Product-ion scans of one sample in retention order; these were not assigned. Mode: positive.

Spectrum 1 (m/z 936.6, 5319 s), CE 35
374.5; 10 | 417.5; 13 | 441.4; 12 | 464.6; 10 | 646.9; 10 | 681.0; 9 | 816.6; 12 | 843.5; 14 | 919.9; 100 | 920.6; 83

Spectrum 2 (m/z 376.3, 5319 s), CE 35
169.1; 11 | 209.4; 8 | 227.4; 13 | 255.2; 12 | 305.6; 9 | 330.9; 15 | 335.2; 22 | 340.5; 12 | 341.4; 78 | 359.1; 100

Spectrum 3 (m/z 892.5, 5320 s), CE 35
373.0; 13 | 486.2; 8 | 550.3; 7 | 622.9; 10 | 637.6; 9 | 787.3; 11 | 849.7; 7 | 858.3; 6 | 875.3; 23 | 876.3; 100

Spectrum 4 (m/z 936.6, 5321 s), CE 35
297.4; 8 | 373.2; 7 | 381.2; 17 | 816.4; 8 | 899.5; 12 | 920.5; 100

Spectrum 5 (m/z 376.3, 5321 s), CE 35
153.0; 12 | 195.1; 13 | 239.2; 14 | 302.3; 15 | 326.9; 13 | 341.3; 100 | 344.9; 12 | 357.4; 50 | 358.2; 89 | 358.9; 57

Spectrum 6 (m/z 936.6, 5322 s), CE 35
276.3; 5 | 353.2; 6 | 397.5; 4 | 415.3; 4 | 441.4; 6 | 445.2; 4 | 463.3; 4 | 637.5; 4 | 815.3; 10 | 919.3; 100

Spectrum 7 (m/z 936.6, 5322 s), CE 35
324.6; 7 | 344.3; 18 | 416.4; 8 | 490.2; 7 | 513.3; 10 | 607.0; 7 | 816.5; 13 | 890.2; 12 | 902.1; 22 | 920.2; 100

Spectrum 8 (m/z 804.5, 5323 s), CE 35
287.1; 4 | 353.3; 11 | 417.2; 5 | 419.2; 8 | 571.9; 5 | 577.0; 5 | 683.6; 15 | 725.5; 10 | 769.6; 11 | 787.4; 100

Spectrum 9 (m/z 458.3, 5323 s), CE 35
255.4; 30 | 284.4; 23 | 325.2; 34 | 363.3; 58 | 409.3; 98 | 413.2; 23 | 427.1; 53 | 440.4; 100 | 441.5; 26 | 458.5; 58

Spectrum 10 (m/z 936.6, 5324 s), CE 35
309.3; 15 | 399.5; 13 | 505.4; 6 | 567.4; 5 | 635.9; 8 | 730.6; 11 | 771.1; 7 | 815.1; 9 | 901.7; 6 | 919.4; 100

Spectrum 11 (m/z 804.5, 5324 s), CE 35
269.5; 12 | 313.1; 14 | 397.4; 6 | 401.5; 8 | 523.4; 13 | 567.2; 7 | 655.3; 5 | 681.3; 15 | 743.3; 11 | 787.2; 100

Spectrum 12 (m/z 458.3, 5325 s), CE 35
155.4; 9 | 190.5; 16 | 194.3; 14 | 215.0; 42 | 264.3; 16 | 266.9; 13 | 329.2; 8 | 427.4; 100 | 440.3; 85

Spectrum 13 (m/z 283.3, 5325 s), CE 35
100.9; 7 | 109.2; 6 | 135.0; 10 | 164.9; 4 | 169.2; 6 | 177.0; 7 | 183.1; 4 | 225.0; 16 | 247.2; 18 | 265.3; 100

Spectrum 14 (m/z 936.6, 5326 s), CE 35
313.1; 5 | 353.4; 7 | 397.2; 4 | 441.1; 4 | 535.3; 5 | 549.1; 7 | 683.3; 5 | 757.3; 4 | 815.3; 7 | 919.3; 100

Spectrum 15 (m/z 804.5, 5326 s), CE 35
311.0; 8 | 373.3; 26 | 441.3; 9 | 471.5; 12 | 680.9; 13 | 682.6; 12 | 683.5; 22 | 769.0; 13 | 786.9; 22 | 787.5; 100

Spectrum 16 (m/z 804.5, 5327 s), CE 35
313.3; 15 | 377.3; 14 | 593.3; 15 | 603.5; 32 | 683.3; 14 | 684.7; 17 | 700.6; 23 | 750.6; 21 | 787.1; 69 | 788.5; 100

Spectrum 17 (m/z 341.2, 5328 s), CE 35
163.1; 5 | 196.9; 3 | 211.3; 3 | 237.4; 3 | 247.2; 5 | 267.5; 3 | 279.6; 2 | 295.3; 3 | 305.4; 9 | 323.3; 100

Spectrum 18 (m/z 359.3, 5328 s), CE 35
121.0; 3 | 156.8; 3 | 187.2; 4 | 207.7; 3 | 251.2; 22 | 264.8; 2 | 265.5; 5 | 315.4; 6 | 323.3; 5 | 341.3; 100

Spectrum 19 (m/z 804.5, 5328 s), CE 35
256.9; 6 | 595.5; 5 | 683.4; 10 | 684.3; 12 | 695.2; 5 | 699.5; 5 | 743.1; 7 | 744.3; 5 | 787.3; 100 | 788.4; 79

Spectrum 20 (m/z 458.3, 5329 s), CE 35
217.0; 19 | 235.6; 14 | 241.2; 13 | 440.2; 100 | 440.8; 7 | 441.6; 27

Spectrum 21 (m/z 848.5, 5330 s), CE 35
417.2; 19 | 488.5; 88 | 525.0; 79 | 830.9; 100

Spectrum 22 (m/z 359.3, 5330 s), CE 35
109.1; 3 | 209.4; 4 | 247.1; 8 | 251.4; 8 | 253.3; 4 | 265.3; 5 | 308.3; 3 | 310.4; 3 | 323.2; 7 | 341.3; 100

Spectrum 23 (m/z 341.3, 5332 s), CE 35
121.0; 2 | 135.1; 4 | 143.0; 4 | 187.0; 3 | 236.8; 3 | 305.3; 2 | 323.3; 100

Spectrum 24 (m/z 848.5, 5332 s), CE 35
253.4; 7 | 265.2; 7 | 309.0; 7 | 373.3; 10 | 383.5; 7 | 403.0; 13 | 419.2; 7 | 727.3; 26 | 787.4; 18 | 831.3; 100

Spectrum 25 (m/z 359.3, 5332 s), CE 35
186.8; 3 | 251.3; 15 | 265.3; 2 | 271.2; 3 | 285.4; 4 | 310.3; 3 | 315.3; 8 | 323.1; 3 | 335.6; 3 | 341.3; 100

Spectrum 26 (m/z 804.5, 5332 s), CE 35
249.3; 10 | 372.7; 11 | 397.3; 8 | 401.1; 13 | 417.1; 8 | 463.0; 11 | 681.3; 13 | 773.6; 9 | 787.3; 100 | 788.3; 60

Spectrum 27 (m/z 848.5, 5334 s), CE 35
309.4; 4 | 397.3; 5 | 570.8; 5 | 595.2; 5 | 655.1; 3 | 721.6; 4 | 727.2; 11 | 787.2; 11 | 830.7; 7 | 831.4; 100

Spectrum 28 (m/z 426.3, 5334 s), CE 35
114.6; 34 | 128.8; 46 | 209.1; 55 | 265.3; 49 | 391.2; 23 | 396.4; 45 | 408.3; 100 | 409.5; 59

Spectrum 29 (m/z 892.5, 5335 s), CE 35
311.3; 6 | 321.5; 6 | 373.6; 5 | 512.3; 5 | 593.3; 6 | 725.3; 5 | 771.5; 7 | 787.3; 6 | 839.2; 5 | 875.3; 100

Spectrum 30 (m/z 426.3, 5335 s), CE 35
155.3; 16 | 175.1; 18 | 245.0; 25 | 308.1; 15 | 365.9; 24 | 380.4; 39 | 384.9; 25 | 407.6; 15 | 408.3; 100 | 409.3; 49

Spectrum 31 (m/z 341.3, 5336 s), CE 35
134.9; 2 | 175.1; 2 | 249.2; 2 | 294.2; 3 | 301.3; 3 | 307.2; 2 | 311.7; 2 | 325.2; 100

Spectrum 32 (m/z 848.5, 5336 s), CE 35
339.2; 8 | 399.5; 8 | 416.8; 26 | 549.0; 26 | 593.3; 12 | 605.4; 15 | 612.5; 19 | 728.1; 21 | 831.2; 100 | 832.3; 64

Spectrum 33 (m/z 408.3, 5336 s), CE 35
123.0; 19 | 157.1; 18 | 163.1; 21 | 321.3; 22 | 341.4; 26 | 342.9; 23 | 359.3; 29 | 373.0; 41 | 390.4; 100 | 391.3; 68

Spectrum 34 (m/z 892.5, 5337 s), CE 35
353.4; 4 | 373.3; 16 | 463.0; 4 | 549.0; 7 | 594.5; 6 | 637.1; 5 | 771.4; 10 | 831.5; 6 | 874.9; 33 | 875.5; 100

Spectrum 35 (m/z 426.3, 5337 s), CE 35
128.8; 21 | 139.5; 28 | 193.4; 35 | 206.2; 25 | 385.3; 37 | 390.0; 47 | 390.9; 43 | 407.6; 87 | 408.4; 100 | 409.7; 26

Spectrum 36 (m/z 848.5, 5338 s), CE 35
249.1; 8 | 327.2; 15 | 353.2; 9 | 490.4; 7 | 506.0; 12 | 543.4; 11 | 568.4; 10 | 611.4; 7 | 831.5; 100 | 832.4; 53

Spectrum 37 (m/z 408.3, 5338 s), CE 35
185.1; 20 | 248.1; 11 | 318.8; 32 | 355.4; 16 | 359.1; 30 | 366.5; 16 | 372.2; 17 | 389.4; 10 | 390.6; 100 | 391.6; 10

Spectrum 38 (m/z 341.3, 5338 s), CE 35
108.9; 2 | 149.2; 3 | 285.1; 3 | 301.3; 2 | 307.5; 4 | 325.3; 100

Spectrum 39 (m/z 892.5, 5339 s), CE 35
313.3; 6 | 373.4; 11 | 383.1; 10 | 417.0; 4 | 549.2; 4 | 769.2; 3 | 771.3; 23 | 787.6; 3 | 837.7; 10 | 875.4; 100

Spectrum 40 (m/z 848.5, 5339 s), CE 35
308.6; 13 | 417.0; 17 | 487.2; 20 | 505.7; 17 | 523.5; 16 | 727.3; 28 | 728.4; 23 | 788.6; 21 | 831.3; 100 | 832.2; 99

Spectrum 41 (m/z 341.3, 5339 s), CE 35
111.1; 2 | 199.5; 2 | 225.5; 3 | 240.3; 3 | 247.4; 2 | 301.1; 4 | 307.3; 4 | 312.2; 3 | 325.3; 100

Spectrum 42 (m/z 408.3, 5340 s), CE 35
132.9; 15 | 186.8; 25 | 197.2; 22 | 223.0; 14 | 241.1; 14 | 313.3; 19 | 359.1; 60 | 373.0; 9 | 377.2; 9 | 390.3; 100

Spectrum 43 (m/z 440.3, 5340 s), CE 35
146.9; 42 | 204.8; 26 | 257.2; 52 | 264.9; 34 | 292.7; 35 | 295.1; 29 | 310.3; 38 | 329.1; 42 | 387.0; 29 | 422.2; 100

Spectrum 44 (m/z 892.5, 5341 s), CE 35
267.1; 5 | 285.3; 12 | 352.9; 6 | 444.9; 6 | 446.6; 10 | 735.4; 10 | 771.8; 10 | 830.7; 12 | 875.4; 15 | 876.3; 100

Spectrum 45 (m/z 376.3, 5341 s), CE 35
183.4; 14 | 271.2; 14 | 281.3; 13 | 305.3; 23 | 309.0; 17 | 327.0; 19 | 330.0; 13 | 341.2; 100 | 358.1; 75 | 359.0; 93

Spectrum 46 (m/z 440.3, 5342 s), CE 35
245.1; 34 | 256.5; 40 | 277.6; 57 | 327.5; 24 | 352.1; 83 | 355.6; 70 | 381.2; 40 | 396.6; 52 | 409.4; 100 | 422.1; 77

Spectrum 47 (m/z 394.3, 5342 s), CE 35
156.9; 37 | 185.1; 43 | 196.2; 46 | 247.4; 29 | 307.3; 49 | 341.3; 100 | 366.3; 42 | 373.7; 60 | 376.3; 81 | 377.3; 83

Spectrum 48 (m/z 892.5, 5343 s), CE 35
417.4; 6 | 461.4; 12 | 549.0; 6 | 567.6; 6 | 594.5; 9 | 682.2; 7 | 687.8; 6 | 772.3; 9 | 875.3; 23 | 876.4; 100

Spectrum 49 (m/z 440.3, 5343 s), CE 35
179.1; 26 | 214.2; 15 | 237.2; 20 | 251.2; 8 | 269.0; 21 | 276.7; 10 | 379.5; 43 | 399.1; 34 | 404.0; 14 | 422.1; 100

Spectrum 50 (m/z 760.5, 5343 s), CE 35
265.1; 4 | 269.3; 6 | 271.3; 5 | 373.3; 8 | 417.3; 5 | 639.3; 15 | 655.4; 16 | 699.5; 6 | 742.7; 25 | 743.4; 100

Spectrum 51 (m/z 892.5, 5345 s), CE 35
279.2; 7 | 312.2; 11 | 445.9; 5 | 489.2; 4 | 637.5; 6 | 638.6; 4 | 655.3; 4 | 787.5; 10 | 875.3; 31 | 876.4; 100

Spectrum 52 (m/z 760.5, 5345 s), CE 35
249.3; 9 | 313.3; 7 | 373.3; 5 | 417.1; 4 | 639.3; 16 | 699.0; 6 | 714.0; 4 | 725.0; 4 | 742.7; 19 | 743.4; 100

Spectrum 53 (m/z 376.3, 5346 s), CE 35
123.1; 8 | 166.9; 8 | 249.2; 9 | 273.1; 8 | 326.8; 12 | 329.9; 17 | 341.4; 100 | 348.3; 9 | 357.9; 16 | 359.0; 44

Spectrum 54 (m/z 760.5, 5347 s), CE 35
373.2; 3 | 549.1; 4 | 595.4; 2 | 637.4; 2 | 638.8; 3 | 639.4; 8 | 724.8; 2 | 743.2; 100

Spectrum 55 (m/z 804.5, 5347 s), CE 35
260.1; 14 | 417.1; 11 | 507.2; 23 | 543.9; 10 | 637.3; 6 | 663.2; 8 | 699.6; 39 | 767.8; 10 | 787.3; 100

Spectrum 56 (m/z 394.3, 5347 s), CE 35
151.8; 12 | 255.2; 10 | 341.3; 14 | 344.2; 8 | 345.4; 19 | 348.2; 26 | 353.5; 11 | 358.5; 14 | 376.5; 100 | 377.3; 25

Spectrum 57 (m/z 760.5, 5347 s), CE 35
265.3; 5 | 327.2; 5 | 374.1; 9 | 397.1; 5 | 629.8; 6 | 647.2; 12 | 656.5; 10 | 700.1; 6 | 715.3; 5 | 744.4; 100

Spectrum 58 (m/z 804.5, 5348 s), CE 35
353.2; 34 | 371.4; 9 | 373.3; 12 | 551.4; 6 | 593.5; 6 | 682.8; 11 | 744.1; 5 | 760.0; 21 | 785.6; 10 | 787.3; 100

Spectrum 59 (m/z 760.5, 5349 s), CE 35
321.1; 6 | 373.0; 9 | 445.4; 7 | 459.0; 30 | 640.0; 31 | 743.2; 27 | 744.4; 100

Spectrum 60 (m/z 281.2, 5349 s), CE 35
151.2; 7 | 163.1; 7 | 168.6; 6 | 197.1; 6 | 205.0; 6 | 221.1; 6 | 223.2; 14 | 239.2; 17 | 245.2; 57 | 263.2; 100

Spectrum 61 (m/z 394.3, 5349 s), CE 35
118.9; 46 | 173.0; 29 | 206.1; 30 | 213.1; 80 | 237.4; 34 | 341.4; 60 | 348.2; 49 | 362.6; 49 | 367.6; 39 | 376.4; 100

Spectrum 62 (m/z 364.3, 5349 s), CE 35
234.1; 27 | 248.3; 13 | 253.2; 19 | 295.1; 34 | 306.3; 32 | 318.0; 54 | 328.6; 15 | 329.2; 100 | 346.2; 98 | 347.1; 59

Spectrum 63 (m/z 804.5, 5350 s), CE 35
373.1; 9 | 566.6; 9 | 637.0; 7 | 639.3; 5 | 650.8; 6 | 655.6; 5 | 683.2; 14 | 698.9; 5 | 767.2; 8 | 787.3; 100

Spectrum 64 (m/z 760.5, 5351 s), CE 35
264.9; 5 | 311.4; 5 | 358.4; 5 | 417.2; 5 | 418.2; 7 | 594.8; 7 | 640.2; 15 | 674.9; 11 | 699.6; 7 | 744.2; 100

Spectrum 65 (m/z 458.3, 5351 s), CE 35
167.2; 25 | 179.5; 24 | 189.1; 81 | 208.3; 28 | 325.4; 33 | 409.4; 71 | 416.8; 26 | 427.3; 67 | 440.3; 100 | 441.0; 68

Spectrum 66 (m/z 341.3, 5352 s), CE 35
247.3; 3 | 305.1; 3 | 323.3; 100

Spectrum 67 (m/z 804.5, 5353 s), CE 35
228.3; 9 | 373.4; 15 | 403.1; 9 | 417.0; 11 | 479.9; 10 | 524.2; 15 | 683.2; 8 | 770.2; 11 | 787.5; 83 | 788.4; 100

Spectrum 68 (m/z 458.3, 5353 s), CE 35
206.9; 15 | 227.1; 12 | 273.2; 9 | 306.9; 9 | 400.2; 10 | 412.3; 28 | 423.3; 18 | 427.5; 34 | 440.2; 100 | 441.2; 21

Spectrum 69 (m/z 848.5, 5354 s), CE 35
265.1; 5 | 313.5; 4 | 373.3; 11 | 419.2; 4 | 445.1; 5 | 505.3; 4 | 549.0; 5 | 593.5; 4 | 727.3; 9 | 831.3; 100

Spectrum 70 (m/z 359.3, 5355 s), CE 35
135.3; 2 | 149.3; 2 | 233.2; 4 | 251.2; 26 | 265.1; 14 | 315.3; 7 | 323.4; 3 | 341.3; 100

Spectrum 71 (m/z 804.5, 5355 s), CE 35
327.1; 9 | 357.5; 5 | 417.3; 6 | 418.1; 6 | 551.1; 6 | 573.7; 5 | 656.4; 6 | 743.1; 7 | 787.3; 74 | 788.4; 100

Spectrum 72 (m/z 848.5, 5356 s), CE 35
295.3; 2 | 373.4; 4 | 445.0; 3 | 507.3; 3 | 593.3; 3 | 727.3; 10 | 743.5; 5 | 787.3; 4 | 831.4; 100

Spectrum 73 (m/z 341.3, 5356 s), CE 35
247.2; 5 | 299.5; 2 | 305.3; 4 | 323.3; 100

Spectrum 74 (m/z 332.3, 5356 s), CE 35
168.8; 25 | 227.2; 50 | 237.0; 30 | 239.1; 20 | 261.2; 28 | 279.6; 46 | 283.0; 29 | 296.9; 33 | 314.3; 29 | 315.1; 100

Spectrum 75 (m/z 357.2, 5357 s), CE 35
165.2; 2 | 187.0; 6 | 233.1; 2 | 247.2; 8 | 251.3; 19 | 265.2; 11 | 310.1; 3 | 315.2; 5 | 323.5; 3 | 341.3; 100

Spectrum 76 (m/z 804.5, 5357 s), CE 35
371.0; 7 | 373.3; 8 | 374.2; 5 | 396.7; 5 | 485.4; 7 | 594.8; 8 | 683.3; 18 | 744.5; 5 | 787.3; 100 | 788.3; 66

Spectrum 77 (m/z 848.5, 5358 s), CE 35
279.2; 5 | 295.3; 5 | 373.4; 6 | 479.1; 3 | 506.9; 5 | 623.2; 4 | 681.4; 7 | 699.2; 6 | 727.2; 15 | 831.3; 100

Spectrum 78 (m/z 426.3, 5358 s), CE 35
236.9; 46 | 250.9; 26 | 265.4; 34 | 278.1; 25 | 281.1; 14 | 284.4; 74 | 312.2; 55 | 349.3; 31 | 408.1; 75 | 409.4; 100

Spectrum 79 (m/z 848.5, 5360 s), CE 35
314.3; 5 | 404.2; 6 | 417.2; 8 | 727.5; 11 | 728.3; 12 | 742.7; 11 | 743.5; 5 | 788.5; 13 | 831.3; 82 | 832.3; 100

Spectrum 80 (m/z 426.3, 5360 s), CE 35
149.1; 61 | 244.3; 55 | 349.3; 40 | 357.5; 33 | 383.6; 72 | 384.8; 100 | 399.2; 36 | 406.6; 34 | 408.1; 89 | 409.3; 88

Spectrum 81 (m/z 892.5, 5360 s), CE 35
373.2; 9 | 419.6; 8 | 549.3; 7 | 725.1; 8 | 753.3; 5 | 771.1; 20 | 772.8; 6 | 819.4; 5 | 830.9; 7 | 875.3; 100

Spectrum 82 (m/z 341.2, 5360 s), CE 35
157.0; 2 | 297.3; 3 | 307.2; 6 | 325.2; 100 | 326.2; 2

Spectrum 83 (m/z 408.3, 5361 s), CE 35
141.2; 77 | 247.2; 29 | 287.0; 70 | 289.2; 37 | 336.4; 48 | 341.1; 21 | 355.5; 20 | 367.0; 33 | 373.0; 85 | 390.9; 100

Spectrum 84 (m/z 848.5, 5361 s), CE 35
373.4; 7 | 374.2; 7 | 445.0; 5 | 637.3; 4 | 727.1; 9 | 728.2; 8 | 743.3; 6 | 787.2; 4 | 831.3; 100 | 832.3; 63

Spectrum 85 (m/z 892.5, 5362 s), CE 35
313.0; 8 | 419.2; 12 | 463.3; 10 | 638.8; 9 | 770.9; 9 | 771.6; 24 | 831.5; 22 | 848.5; 9 | 874.7; 15 | 875.5; 100

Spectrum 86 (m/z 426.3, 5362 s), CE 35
295.3; 14 | 357.3; 16 | 365.4; 35 | 376.9; 17 | 379.1; 15 | 379.7; 13 | 382.1; 15 | 407.6; 38 | 408.2; 100 | 409.4; 46

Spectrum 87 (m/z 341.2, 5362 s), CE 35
116.7; 3 | 123.0; 3 | 130.9; 2 | 249.1; 5 | 273.2; 2 | 301.1; 3 | 307.3; 6 | 325.2; 100 | 326.2; 3

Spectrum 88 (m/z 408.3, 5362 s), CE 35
201.1; 45 | 206.1; 56 | 226.9; 34 | 279.3; 54 | 341.3; 69 | 346.4; 53 | 355.2; 77 | 389.7; 100 | 390.5; 96 | 391.4; 86

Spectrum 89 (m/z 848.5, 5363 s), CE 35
353.1; 6 | 374.1; 12 | 376.4; 4 | 384.2; 6 | 700.5; 5 | 727.2; 5 | 731.6; 5 | 814.1; 8 | 831.3; 64 | 832.2; 100

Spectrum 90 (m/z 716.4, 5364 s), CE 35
265.1; 6 | 445.2; 14 | 593.3; 3 | 595.1; 8 | 598.1; 5 | 655.3; 4 | 665.2; 2 | 670.1; 5 | 697.4; 8 | 699.3; 100

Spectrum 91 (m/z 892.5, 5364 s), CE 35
353.0; 5 | 367.0; 4 | 373.3; 14 | 397.5; 6 | 681.5; 6 | 733.9; 6 | 771.2; 9 | 832.4; 5 | 874.8; 7 | 875.4; 100

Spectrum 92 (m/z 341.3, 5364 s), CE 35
247.3; 3 | 301.1; 4 | 306.3; 2 | 307.3; 7 | 323.2; 3 | 324.5; 9 | 325.3; 100

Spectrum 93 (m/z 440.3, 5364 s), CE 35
126.9; 24 | 159.1; 22 | 231.0; 20 | 277.3; 29 | 279.4; 24 | 282.3; 33 | 399.8; 22 | 409.6; 55 | 422.4; 100 | 423.3; 64

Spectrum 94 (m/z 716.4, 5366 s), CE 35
225.2; 4 | 309.0; 5 | 373.1; 4 | 417.1; 2 | 551.5; 2 | 593.4; 2 | 595.2; 12 | 611.4; 2 | 699.2; 100 | 700.1; 2

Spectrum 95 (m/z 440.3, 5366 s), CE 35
124.6; 74 | 130.9; 64 | 139.0; 62 | 190.9; 45 | 263.3; 57 | 276.2; 46 | 289.2; 100 | 347.4; 56 | 349.2; 67 | 425.6; 64

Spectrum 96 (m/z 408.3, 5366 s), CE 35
128.7; 30 | 207.6; 13 | 211.0; 25 | 287.2; 32 | 294.3; 19 | 313.4; 23 | 350.4; 29 | 367.5; 14 | 390.3; 100 | 391.1; 17

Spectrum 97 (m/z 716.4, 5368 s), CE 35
225.2; 5 | 372.9; 3 | 385.2; 3 | 417.1; 3 | 543.4; 3 | 549.3; 3 | 595.4; 10 | 656.6; 4 | 698.7; 4 | 699.4; 100

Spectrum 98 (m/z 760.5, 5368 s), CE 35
223.2; 3 | 313.1; 5 | 417.2; 3 | 567.3; 4 | 593.1; 6 | 639.2; 12 | 699.4; 6 | 724.9; 5 | 742.7; 5 | 743.3; 100

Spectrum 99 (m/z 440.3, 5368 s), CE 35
165.1; 23 | 210.9; 33 | 328.5; 24 | 339.2; 25 | 382.6; 30 | 386.8; 21 | 391.0; 50 | 404.1; 21 | 408.9; 38 | 422.2; 100

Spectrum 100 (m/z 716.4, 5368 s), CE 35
222.2; 5 | 311.3; 4 | 416.8; 7 | 505.0; 6 | 593.6; 4 | 594.4; 4 | 595.3; 7 | 596.4; 7 | 699.2; 100 | 700.3; 89

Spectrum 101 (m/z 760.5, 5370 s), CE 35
311.0; 3 | 373.3; 5 | 417.0; 5 | 637.4; 4 | 639.4; 11 | 656.4; 2 | 699.4; 2 | 743.3; 100

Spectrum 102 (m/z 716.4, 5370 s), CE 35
225.0; 4 | 314.2; 4 | 373.3; 4 | 507.2; 5 | 568.2; 5 | 596.4; 5 | 681.2; 11 | 682.3; 10 | 699.3; 100 | 700.3; 53

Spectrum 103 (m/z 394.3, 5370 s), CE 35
131.1; 16 | 143.0; 18 | 167.1; 12 | 223.2; 33 | 327.4; 29 | 341.3; 34 | 345.0; 30 | 349.4; 11 | 359.0; 12 | 376.0; 100

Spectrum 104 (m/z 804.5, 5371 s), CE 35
309.4; 3 | 373.5; 7 | 401.4; 3 | 417.2; 4 | 419.3; 3 | 637.3; 4 | 683.4; 16 | 743.6; 3 | 769.0; 2 | 787.3; 100

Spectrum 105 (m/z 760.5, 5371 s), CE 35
225.4; 3 | 264.8; 2 | 397.1; 3 | 533.2; 6 | 574.9; 5 | 628.5; 3 | 639.5; 11 | 743.3; 100

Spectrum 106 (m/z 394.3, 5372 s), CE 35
185.1; 19 | 295.4; 29 | 302.2; 70 | 327.4; 67 | 334.6; 52 | 341.3; 22 | 358.3; 20 | 362.1; 23 | 376.5; 100 | 377.2; 41

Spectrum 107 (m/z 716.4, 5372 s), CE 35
225.2; 4 | 313.8; 4 | 353.3; 3 | 371.3; 3 | 427.3; 4 | 461.3; 5 | 596.3; 8 | 676.0; 3 | 699.3; 100 | 700.2; 73

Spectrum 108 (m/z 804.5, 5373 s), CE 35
353.3; 2 | 373.2; 7 | 397.2; 2 | 417.0; 4 | 611.3; 4 | 683.3; 16 | 699.1; 4 | 743.4; 3 | 787.3; 100

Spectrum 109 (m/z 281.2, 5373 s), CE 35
155.0; 7 | 169.0; 7 | 175.0; 5 | 182.8; 5 | 189.1; 5 | 205.1; 4 | 223.2; 17 | 239.2; 9 | 245.2; 46 | 263.2; 100

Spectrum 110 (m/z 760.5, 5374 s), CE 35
356.2; 6 | 417.9; 7 | 433.0; 4 | 640.4; 7 | 673.6; 7 | 700.5; 7 | 715.7; 7 | 725.4; 4 | 743.4; 36 | 744.3; 100

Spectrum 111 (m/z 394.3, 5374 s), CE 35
148.5; 23 | 185.1; 18 | 202.0; 74 | 229.2; 18 | 325.1; 19 | 327.5; 93 | 329.3; 20 | 341.2; 100 | 376.2; 23 | 377.2; 92

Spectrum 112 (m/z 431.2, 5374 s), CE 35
269.2; 29 | 283.4; 21 | 321.1; 52 | 353.5; 18 | 385.3; 35 | 387.7; 17 | 389.4; 17 | 395.5; 17 | 397.1; 23 | 413.4; 100

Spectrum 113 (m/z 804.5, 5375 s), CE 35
309.1; 3 | 353.2; 4 | 373.3; 7 | 375.0; 3 | 417.2; 5 | 683.3; 20 | 699.2; 4 | 743.5; 4 | 769.3; 4 | 787.3; 100

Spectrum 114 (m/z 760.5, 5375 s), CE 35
294.2; 4 | 418.3; 4 | 508.0; 3 | 550.2; 4 | 552.4; 9 | 639.4; 10 | 723.1; 6 | 742.9; 3 | 744.2; 100 | 752.5; 4

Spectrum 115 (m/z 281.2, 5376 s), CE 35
141.0; 5 | 154.9; 17 | 169.1; 15 | 205.1; 7 | 221.1; 10 | 223.2; 21 | 239.1; 13 | 245.3; 61 | 250.0; 5 | 263.3; 100

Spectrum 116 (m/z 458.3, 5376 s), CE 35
290.9; 10 | 296.8; 27 | 323.0; 16 | 360.3; 26 | 409.6; 18 | 426.7; 17 | 427.5; 9 | 440.2; 100 | 441.6; 11 | 443.4; 17

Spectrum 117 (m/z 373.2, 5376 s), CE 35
160.9; 10 | 265.4; 11 | 279.3; 21 | 281.2; 14 | 289.1; 13 | 309.9; 10 | 337.0; 18 | 352.1; 9 | 355.2; 100 | 356.4; 10

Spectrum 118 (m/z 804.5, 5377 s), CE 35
417.2; 14 | 489.2; 9 | 655.4; 6 | 681.6; 7 | 683.5; 12 | 725.2; 6 | 742.9; 8 | 744.3; 20 | 787.3; 100 | 788.3; 73

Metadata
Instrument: LTQ-FT (Thermo Fisher Scientific)
Sample: a blank or control run
Project: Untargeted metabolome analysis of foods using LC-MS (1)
